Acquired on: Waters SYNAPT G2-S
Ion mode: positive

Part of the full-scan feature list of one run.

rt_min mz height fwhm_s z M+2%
8.28 631.330 3.9e3 21 - -
8.28 716.335 3.2e3 38 - -
8.28 823.387 3.0e3 35 - -
8.28 800.384 3.0e3 60 - -
8.28 774.368 2.4e3 38 - -
8.28 752.376 2.3e3 56 - -
8.28 730.373 2.1e3 33 - -
8.28 301.074 1.9e3 86 - -
8.28 779.371 1.9e3 25 - -
8.28 608.324 1.7e3 30 - -
8.37 552.292 2.9e3 21 - -
8.37 773.370 2.8e3 42 - -
8.37 782.385 2.7e3 47 - -
8.37 607.317 2.7e3 26 - -
8.37 776.379 2.7e3 39 - -
8.37 739.345 2.7e3 42 - -
8.37 788.389 2.6e3 21 - -
8.37 756.372 2.6e3 42 - -
8.37 665.342 2.5e3 26 - -
8.37 656.328 2.4e3 30 - -
8.37 649.337 2.2e3 35 - -
8.37 628.319 2.2e3 30 - -
8.37 757.351 2.0e3 38 - -
8.37 699.341 2.0e3 46 - -
8.37 167.917 1.6e3 33 - -
8.43 654.326 6.1e3 17 - -
8.43 708.358 3.3e3 72 - -
8.43 782.374 3.0e3 60 - -
8.43 729.355 2.6e3 35 - -
8.43 769.366 2.5e3 30 - -
8.43 819.391 2.2e3 56 - -
8.43 693.333 2.2e3 43 - -
8.43 750.374 2.1e3 21 - -
8.43 561.287 1.8e3 33 - -
8.49 797.387 4.7e3 51 - -
8.49 825.397 3.3e3 38 2 -
8.49 807.892 3.1e3 25 2 -
8.49 724.350 2.7e3 38 - -
8.49 654.312 2.7e3 43 - -
8.49 834.615 2.6e3 30 - -
8.49 758.356 2.5e3 38 - -
8.49 802.386 2.5e3 38 - -
8.49 799.384 2.5e3 72 - -
8.49 673.333 2.4e3 60 - -
8.49 776.359 2.1e3 38 - -
8.49 680.324 2.0e3 51 - -
8.57 784.385 5.7e3 30 3 -
8.57 843.402 3.7e3 38 - -
8.57 748.376 3.6e3 30 - -
8.57 723.350 3.6e3 38 - -
8.57 672.859 3.2e3 25 - -
8.57 706.334 2.9e3 30 - -
8.57 590.300 2.6e3 37 - -
8.57 572.302 2.2e3 25 - -
8.57 633.317 2.1e3 33 - -
8.57 838.397 2.1e3 21 - -
8.57 725.342 2.1e3 60 - -
8.63 805.389 3.3e3 30 - -
8.63 683.338 3.0e3 51 - -
8.63 834.746 2.5e3 47 - -
8.63 698.361 2.4e3 25 - -
8.63 835.401 2.2e3 52 - -
8.63 743.353 2.1e3 38 - -
8.63 827.132 1.9e3 38 - -
8.63 843.376 1.8e3 30 - -
8.63 806.646 1.7e3 25 - -
8.72 786.394 6.6e3 26 - -
8.72 807.380 6.5e3 21 - -
8.72 766.385 6.0e3 52 - -
8.72 849.396 4.1e3 30 - -
8.72 750.863 3.6e3 25 - -
8.72 229.141 3.3e3 21 - -
8.72 672.314 3.2e3 37 - -
8.72 772.389 3.2e3 38 - -
8.72 740.348 3.0e3 51 - -
8.72 726.339 2.9e3 52 - -
8.72 705.343 2.6e3 30 - -
8.72 725.368 2.1e3 51 - -
8.78 826.407 5.9e3 17 - -
8.78 721.854 4.0e3 38 - -
8.78 833.406 3.9e3 30 - -
8.78 779.046 2.8e3 47 - -
8.78 763.390 2.4e3 21 - -
8.78 741.370 2.3e3 51 - -
8.78 770.039 1.9e3 38 3 -
8.86 794.391 6.3e3 38 - -
8.86 624.314 2.7e3 38 1 -
8.86 644.315 2.7e3 38 - -
8.86 841.391 2.6e3 30 - -
8.86 829.394 2.6e3 54 - -
8.86 724.366 2.6e3 46 - -
8.86 824.370 2.5e3 38 - -
8.86 769.394 2.2e3 25 - -
8.86 804.386 2.2e3 54 - -
8.86 817.378 1.7e3 21 - -
8.92 807.828 9.2e3 16 - -
8.92 532.440 5.8e3 16 - -
8.92 589.287 4.8e3 38 - -
8.92 532.607 4.6e3 16 - -
8.92 798.406 4.6e3 56 - -
8.92 638.725 4.5e3 16 - -
8.92 638.927 4.5e3 16 - -
8.92 639.127 3.3e3 21 - -
8.92 759.043 3.2e3 21 - -
8.92 658.322 2.8e3 38 - -
8.92 802.395 2.7e3 42 - -
8.92 721.360 2.6e3 33 - -
8.92 669.335 2.6e3 26 - -
8.92 791.402 2.5e3 37 - -
8.92 816.396 2.5e3 89 - -
8.92 665.342 2.5e3 21 - -
8.92 778.923 2.3e3 17 - -
8.92 777.364 2.3e3 30 - -
8.92 813.396 2.0e3 38 - -
8.92 786.362 1.6e3 38 - -
8.98 673.347 3.6e3 56 - -
8.98 790.374 3.1e3 51 - -
8.98 771.376 3.0e3 54 - -
8.98 757.386 3.0e3 56 - -
8.98 751.365 2.9e3 21 - -
8.98 828.049 2.9e3 38 - -
8.98 730.664 2.7e3 30 - -
8.98 769.383 2.6e3 56 - -
8.98 830.383 2.4e3 26 - -
8.98 709.358 2.3e3 30 - -
8.98 653.337 2.1e3 26 - -
8.98 792.388 2.0e3 46 - -
8.98 832.385 1.8e3 26 - -
8.98 744.337 1.6e3 38 - -
9.07 795.400 4.9e3 56 2 -
9.07 113.964 4.4e3 373 - -
9.07 739.365 2.5e3 30 - -
9.07 705.358 2.4e3 81 - -
9.13 823.388 6.5e3 37 - -
9.13 751.343 3.0e3 56 - -
9.13 754.354 3.0e3 33 - -
9.13 761.351 2.9e3 42 - -
9.13 768.366 2.8e3 82 - -
9.13 730.584 2.5e3 21 - -
9.13 767.374 2.3e3 86 - -
9.13 722.014 2.2e3 37 - -
9.13 663.336 2.1e3 26 - -
9.21 799.409 2.4e3 56 - -
9.27 752.865 6.1e3 21 - -
9.27 763.358 6.0e3 22 - -
9.27 130.966 2.6e3 365 - -
9.27 753.347 2.6e3 72 - -
9.27 619.304 1.9e3 35 - -
9.36 665.324 4.6e3 21 - -
9.36 808.418 4.2e3 21 - -
9.36 820.400 3.0e3 38 - -
9.36 798.381 2.6e3 38 - -
9.42 840.408 2.7e3 37 - -
9.42 154.983 2.6e3 76 - -
9.48 750.362 5.8e3 21 - -
9.56 698.346 4.0e3 72 - -
9.56 759.366 3.7e3 30 - -
9.71 842.410 7.9e3 18 - -
9.71 838.400 7.5e3 44 - -
9.78 840.248 9.0e3 31 - -
9.78 764.227 8.4e3 31 - -
9.78 731.373 8.1e3 27 - -
9.78 766.367 7.8e3 35 - -
9.87 765.411 8.9e3 35 - -
9.87 822.406 8.5e3 49 - -
9.87 807.950 7.9e3 22 - -
9.87 801.394 7.4e3 31 - -
9.87 748.368 6.9e3 34 - -
9.87 829.404 6.5e3 58 - -
9.87 811.393 6.3e3 40 - -
9.93 824.394 6.9e3 49 - -
9.93 742.368 6.7e3 31 - -
9.93 834.412 6.3e3 74 - -
10.00 817.407 6.9e3 49 - -
10.00 785.374 6.0e3 35 - -
10.08 818.054 9.2e3 18 - -
10.08 809.393 8.1e3 47 - -
10.08 849.409 7.9e3 43 - -
10.08 815.399 5.3e3 45 - -
10.15 758.378 6.1e3 31 - -
10.30 826.057 8.1e3 30 - -
10.30 841.640 7.0e3 16 - -
10.30 841.421 6.7e3 16 - -
10.38 848.891 8.4e3 13 - -
10.38 814.607 8.2e3 21 - -
10.38 847.942 7.6e3 21 - -
10.38 817.735 4.0e3 21 - -
10.59 830.426 4.6e3 30 2 -
10.65 823.054 5.7e3 25 - -
10.65 763.531 4.5e3 51 - -
10.65 830.858 4.3e3 23 - -
10.65 820.735 3.7e3 43 - -
10.65 839.707 2.8e3 44 - -
10.74 137.041 8.7e3 21 - -
10.74 763.411 5.2e3 30 - -
10.74 829.308 4.3e3 30 - -
10.74 829.998 3.9e3 21 - -
10.74 847.556 3.5e3 60 - -
10.74 846.066 3.5e3 21 - -
10.74 845.318 3.3e3 30 - -
